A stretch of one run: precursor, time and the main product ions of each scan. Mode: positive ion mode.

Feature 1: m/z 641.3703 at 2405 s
194.9863 100, 623.4259 26, 624.5209 7,
578.5190 5, 469.3117 4, 581.3922 4,
433.2155 4, 543.6327 4, 560.7676 4,
596.6539 3

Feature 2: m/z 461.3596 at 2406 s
149.0224 100, 154.1580 15, 155.1614 7,
255.1197 6, 341.3005 6, 167.0323 5,
387.1694 5, 100.1120 3, 461.3652 3,
352.2677 3

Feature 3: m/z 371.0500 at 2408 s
329.0523 100, 355.1178 96, 259.1928 50,
353.1772 24, 195.0254 23, 241.1422 17,
129.0105 15, 146.9777 12, 294.9904 12,
310.9310 9

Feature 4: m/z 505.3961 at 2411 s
460.3858 100, 487.3375 66, 281.1678 19,
347.1856 17, 446.2619 15, 445.1528 14,
488.2436 14, 282.9945 14, 486.0794 10,
307.1367 10

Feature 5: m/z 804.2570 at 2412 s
503.0966 100, 619.6011 67, 741.1140 66,
429.0668 57, 445.1671 48, 371.0844 47,
355.0468 46, 281.0429 40, 745.6165 32,
184.0044 26

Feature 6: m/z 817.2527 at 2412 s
184.0721 100, 198.9729 23, 185.0763 8,
124.9995 4, 216.9842 2

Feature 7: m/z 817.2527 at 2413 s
632.6007 100, 631.6394 71, 183.9948 48,
688.4927 42, 798.7009 30, 599.5297 22,
799.6600 21, 772.3357 16, 600.5640 16,
219.1480 13

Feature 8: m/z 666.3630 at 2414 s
621.3055 100, 509.1811 47, 433.1509 35,
453.1195 27, 223.0501 21, 279.1125 20,
271.2039 11, 335.1744 8, 215.1412 7,
377.0893 5

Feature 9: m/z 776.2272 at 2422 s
741.1959 100, 503.1127 65, 591.6416 37,
429.0830 36, 371.1674 32, 445.1134 31,
758.6284 27, 355.1357 26, 184.0364 25,
280.9998 24

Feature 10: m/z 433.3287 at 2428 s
289.0361 100, 275.0547 92, 141.0147 62,
127.0196 53, 320.8988 37, 322.8550 27,
307.1525 26, 293.0925 25, 148.9103 23,
99.0741 13

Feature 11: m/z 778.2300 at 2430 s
183.9754 100, 743.0549 81, 760.5728 52,
418.3126 38, 505.1909 34, 593.4095 26,
637.6210 24, 361.3086 23, 759.7831 17,
718.5033 17

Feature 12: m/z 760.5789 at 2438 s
184.0046 100, 575.5817 31, 281.1092 10,
505.1122 9, 504.1035 6, 742.5493 5,
619.6917 4, 283.0256 4, 503.1822 4,
431.1077 4

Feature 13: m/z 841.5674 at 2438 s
184.0720 100, 657.5702 64, 146.9810 13,
95.0848 11, 198.9728 9, 574.4835 8,
121.1012 7, 207.9960 6, 655.5773 6,
343.0646 6

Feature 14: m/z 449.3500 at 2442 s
291.1060 100, 290.1506 96, 141.0750 68,
142.0621 56, 289.1813 36, 85.0959 24,
309.1979 19, 99.0567 18, 308.1671 18,
143.0377 14

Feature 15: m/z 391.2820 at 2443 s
279.0959 100, 148.9554 89, 113.0645 31,
261.0269 26, 166.9593 22, 373.3022 8,
374.2361 2

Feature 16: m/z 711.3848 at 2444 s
666.5099 100, 653.3053 97, 648.4899 35,
665.7974 18, 369.1532 16, 693.4905 12,
613.5527 10, 610.4684 4, 447.1955 4,
570.5604 4

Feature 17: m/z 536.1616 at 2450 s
299.0599 100, 281.0494 76, 149.0439 59,
415.0340 42, 344.9741 27, 359.0263 17,
167.0543 15, 221.0825 12, 223.0622 11,
341.0153 10

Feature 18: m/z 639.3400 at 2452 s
639.3453 100, 432.1754 21, 431.1720 13,
433.1782 10, 368.2047 7, 367.2007 4,
376.1137 4, 375.1099 3, 311.1390 3,
312.1425 3

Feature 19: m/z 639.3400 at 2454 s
432.1959 100, 431.1958 63, 433.1724 36,
375.0700 35, 376.1187 33, 368.2160 13,
377.1024 12, 367.2004 9, 583.3857 6,
582.4252 6

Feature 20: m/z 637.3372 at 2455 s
431.1551 100, 375.0920 42, 367.1788 13,
581.2878 11, 353.1533 6, 432.0863 5,
337.1808 5, 385.1926 4, 311.0995 4,
417.1842 4

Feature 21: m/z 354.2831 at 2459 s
103.0273 100, 175.0477 71, 337.2289 37,
336.3179 8, 309.1724 4, 267.0473 3

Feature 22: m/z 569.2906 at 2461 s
457.1671 100, 401.1048 21, 513.2287 13

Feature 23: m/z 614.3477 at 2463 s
457.1670 100, 513.2288 53, 569.2909 10,
401.1049 6

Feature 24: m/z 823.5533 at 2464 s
222.0121 100, 184.0719 58, 305.9785 34,
120.9652 25, 624.4974 10, 185.0748 10,
124.0359 8, 223.0165 7, 283.1886 6,
383.1235 6

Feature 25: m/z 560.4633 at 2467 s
461.3847 100, 542.5809 46, 515.3794 23,
497.4838 18, 502.4600 16, 543.5372 13,
472.1712 9, 479.3797 7, 500.4248 7,
525.3984 6

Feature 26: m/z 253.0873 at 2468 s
210.9796 100, 235.1324 98, 195.0128 72,
217.1598 19, 192.9466 15, 151.1654 7,
197.2357 7, 169.0662 6, 225.2167 5,
236.2051 5

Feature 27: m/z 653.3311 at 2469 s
447.2148 100, 597.2986 94, 391.1274 23,
369.2567 9, 541.2192 8, 635.5483 6,
353.2913 4, 598.2713 4, 383.2527 4,
590.5219 3

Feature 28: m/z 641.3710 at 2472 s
452.1360 100, 195.0348 67, 453.1330 66,
565.1445 63, 163.0216 55, 161.8163 52,
129.9781 51, 516.1436 51, 185.1278 50,
344.9718 46

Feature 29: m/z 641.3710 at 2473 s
194.9443 100, 623.5754 30, 596.6766 20,
517.5630 17, 624.5741 14, 581.2980 13,
456.4157 12, 578.5292 12, 606.4174 11,
483.3679 10

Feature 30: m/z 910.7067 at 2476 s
850.5781 100, 650.6856 86, 892.5955 67,
852.6210 64, 893.7175 58, 725.6270 55,
823.6294 45, 282.9534 33, 851.5695 27,
651.6776 26

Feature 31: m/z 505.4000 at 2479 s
460.3604 100, 487.5231 54, 488.4069 23,
445.4749 15, 441.8794 15, 447.3928 11,
442.8819 10, 405.4539 10, 459.3716 9,
497.7709 8

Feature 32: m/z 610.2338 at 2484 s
355.0677 100, 285.0080 30, 221.0830 26,
299.0602 22, 149.0439 18, 281.0495 16,
400.9824 14, 239.0931 12, 415.0344 10,
418.9940 7

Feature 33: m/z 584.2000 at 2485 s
237.0778 100, 239.0745 57, 238.0785 34,
313.0941 7, 311.0959 6, 312.0956 2

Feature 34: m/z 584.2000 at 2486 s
535.1407 100, 237.0407 17, 239.0167 13,
237.9947 7, 534.3712 6, 535.8810 4,
373.1154 4, 313.0257 3

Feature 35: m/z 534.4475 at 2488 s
516.3820 100, 237.0504 79, 517.3714 75,
489.3878 71, 238.0557 67, 499.2309 24,
404.2623 23, 474.4114 23, 475.2385 22,
522.7288 18

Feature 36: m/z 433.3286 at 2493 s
289.0701 100, 275.0172 94, 141.0188 62,
127.0142 51, 320.8771 44, 322.8923 38,
293.1767 28, 307.1810 25, 148.9157 22,
99.0709 14

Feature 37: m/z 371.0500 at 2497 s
328.9815 100, 355.0599 79, 259.1183 43,
352.9972 28, 194.9882 18, 241.1059 16,
129.0049 14, 147.0183 10, 310.9603 9,
268.7057 9

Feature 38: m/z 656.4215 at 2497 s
499.2365 100, 555.2988 63, 611.3606 12,
118.0493 6, 443.1743 5

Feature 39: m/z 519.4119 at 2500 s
501.4570 100, 500.4500 61, 474.3834 61,
502.3022 25, 281.1788 23, 503.1720 22,
483.4870 13, 473.5767 13, 392.2435 12,
313.2758 11

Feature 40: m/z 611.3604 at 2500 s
500.2399 100, 499.2368 28, 556.3019 20,
444.1776 13, 443.1741 6, 357.0650 3,
555.2976 2

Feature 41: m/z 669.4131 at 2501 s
613.3670 100, 571.4392 56, 611.5142 51,
624.3789 51, 484.3391 34, 651.5862 22,
545.4753 16, 650.8925 16, 557.3299 11,
605.4343 9

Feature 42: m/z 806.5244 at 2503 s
607.5338 100, 183.9888 42, 621.6641 35,
788.6692 32, 194.9726 30, 719.4437 28,
705.5370 25, 533.4910 16, 747.6323 12,
724.6671 11

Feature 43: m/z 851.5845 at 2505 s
851.5826 100, 607.5519 84, 566.2874 23,
324.2537 23, 806.6055 19, 385.2826 14,
496.2875 5, 764.6442 4, 666.6117 3,
465.2410 3

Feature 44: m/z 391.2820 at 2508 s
279.1339 100, 148.9468 86, 113.0389 30,
166.9494 20, 261.0071 19, 71.0977 13,
373.2035 7, 331.1856 3, 265.0785 2

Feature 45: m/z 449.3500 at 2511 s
291.1137 100, 290.0961 91, 141.0154 67,
142.0503 51, 289.0975 42, 309.1432 25,
308.1137 23, 431.2975 22, 99.1146 15,
143.0902 13

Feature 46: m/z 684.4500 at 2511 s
359.0262 100, 341.0154 60, 499.2360 51,
355.0675 41, 225.0411 35, 221.0828 34,
149.0439 32, 184.0721 31, 285.0076 28,
555.2988 19

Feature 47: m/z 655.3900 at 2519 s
637.5626 100, 195.0430 83, 371.3772 52,
581.5007 48, 592.6126 46, 597.4828 46,
574.5099 44, 579.4634 42, 638.3987 39,
341.3434 38

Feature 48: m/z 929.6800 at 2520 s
911.8473 100, 844.8104 43, 852.6265 31,
854.4594 31, 483.4321 26, 286.9655 23,
809.8040 23, 869.5718 22, 469.4637 22,
842.5409 20

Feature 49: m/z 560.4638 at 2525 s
461.4000 100, 542.4760 22, 543.4117 17,
497.4238 10, 515.5051 10, 462.3459 5,
502.5140 4, 514.7529 3, 500.5656 3,
428.3495 3

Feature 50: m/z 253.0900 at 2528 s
235.1893 100, 211.0349 89, 194.9940 83,
217.2060 23, 193.0864 13, 169.0122 9,
197.1015 9, 122.9781 6, 175.0517 4,
195.8038 4

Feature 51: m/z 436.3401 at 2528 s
100.1116 100, 98.9838 32, 149.0225 23,
95.0857 6, 251.0448 5, 101.0590 4,
210.9466 4, 422.1214 4, 246.8624 4,
289.8749 4

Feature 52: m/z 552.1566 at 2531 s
237.1119 100, 534.9681 23, 503.1028 22,
507.5626 7, 533.4031 3

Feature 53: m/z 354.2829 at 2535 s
103.1049 100, 175.0635 72, 337.2284 35,
336.3591 9, 309.2793 5, 267.0717 2

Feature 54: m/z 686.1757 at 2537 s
371.0651 100, 355.0394 61, 431.0648 49,
429.0841 28, 430.1057 18, 445.2141 11,
668.5309 9, 357.1179 6, 669.3977 6,
356.0060 5

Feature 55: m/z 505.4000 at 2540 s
487.3308 100, 460.3014 88, 459.4091 35,
283.0158 31, 281.1091 23, 447.3807 19,
488.1927 14, 445.2847 13, 424.2531 13,
342.9612 10

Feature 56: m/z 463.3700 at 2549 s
446.1375 100, 291.1182 60, 304.1837 57,
305.1451 57, 290.1048 55, 141.0466 51,
156.1721 39, 351.2002 38, 445.3051 31,
289.0655 30

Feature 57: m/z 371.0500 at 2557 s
329.0190 100, 355.0212 73, 259.1491 41,
353.2528 20, 194.9914 18, 129.0023 13,
147.0327 11, 241.1376 11, 310.9961 11,
295.0341 9

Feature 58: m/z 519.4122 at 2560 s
501.4916 100, 474.3158 63, 280.9743 20,
502.3185 19, 456.2391 16, 459.2905 14,
461.4256 14, 305.3334 13, 311.2672 11,
475.2178 10

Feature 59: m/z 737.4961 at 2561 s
184.0720 100, 185.0756 29, 118.0492 23,
186.0766 22, 596.4733 6, 291.2316 4,
96.0497 3, 352.1776 3, 187.0767 3,
124.9992 2

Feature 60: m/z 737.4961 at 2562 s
596.5400 100, 184.0143 22, 719.5989 20,
620.6581 20, 552.6320 16, 185.1073 12,
595.6849 12, 619.8761 9, 692.4425 8,
613.7089 5

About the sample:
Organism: Mus musculus
Instrument: LTQ Orbitrap Velos
Study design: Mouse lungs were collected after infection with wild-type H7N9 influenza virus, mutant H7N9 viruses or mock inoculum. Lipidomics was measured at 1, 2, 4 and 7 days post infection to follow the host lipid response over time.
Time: 2 days
Material: lung
Method: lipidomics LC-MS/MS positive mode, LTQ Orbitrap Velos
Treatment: mock infection (PBS)
Study: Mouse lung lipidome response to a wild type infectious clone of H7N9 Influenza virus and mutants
